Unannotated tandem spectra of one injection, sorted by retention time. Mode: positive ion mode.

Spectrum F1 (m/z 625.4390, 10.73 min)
622.0296=999
623.0320=235
540.0065=129
625.4385=51
477.9903=45
558.0178=39
475.9950=25
541.0063=24
455.9872=22
393.9703=21

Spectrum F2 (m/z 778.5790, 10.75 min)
778.5807=999
634.5798=18
633.5739=15
184.0738=15
698.4821=10
348.2911=9
593.4540=8
776.5109=7

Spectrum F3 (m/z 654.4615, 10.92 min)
654.4590=999
337.1089=35

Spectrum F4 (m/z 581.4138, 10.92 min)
581.4123=999
579.3491=72
296.2659=27

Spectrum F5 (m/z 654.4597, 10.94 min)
654.4602=999
653.4464=37

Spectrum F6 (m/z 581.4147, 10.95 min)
581.4113=999
579.3531=89

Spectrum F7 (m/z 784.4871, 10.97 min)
184.0739=999
784.4873=510
641.5156=240
642.5148=145
305.2477=117
361.2722=65
504.2498=47
325.2102=42
185.0766=39
167.9784=34
599.5065=30
306.2553=28
439.2264=26
185.9909=23
600.5103=23
362.2774=22

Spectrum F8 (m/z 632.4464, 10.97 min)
632.4478=999
585.5239=28
586.5297=25

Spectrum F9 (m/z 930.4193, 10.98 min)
762.5015=999
164.0089=489
763.5106=442
621.4816=258
719.4569=199
764.5031=162
599.5074=157
622.4821=111
720.4621=82
721.4651=39
120.9670=38
600.5031=38
439.2206=36
623.4984=36
784.4922=34
263.2409=28
440.2249=28
765.5118=27
145.9987=26

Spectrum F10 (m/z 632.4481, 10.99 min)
632.4474=999
585.5373=31
141.1638=24

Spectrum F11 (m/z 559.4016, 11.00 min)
559.4000=999
264.2663=60
282.2770=60
265.2733=51

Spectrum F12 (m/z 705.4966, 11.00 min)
705.4910=999
203.0546=133
577.5134=109
205.0659=81
576.5071=51

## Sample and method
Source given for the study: food metagenome
MS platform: maXis
Sample: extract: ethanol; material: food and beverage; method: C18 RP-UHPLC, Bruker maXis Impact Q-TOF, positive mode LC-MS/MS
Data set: Global Foodomics dataset 3500
MassIVE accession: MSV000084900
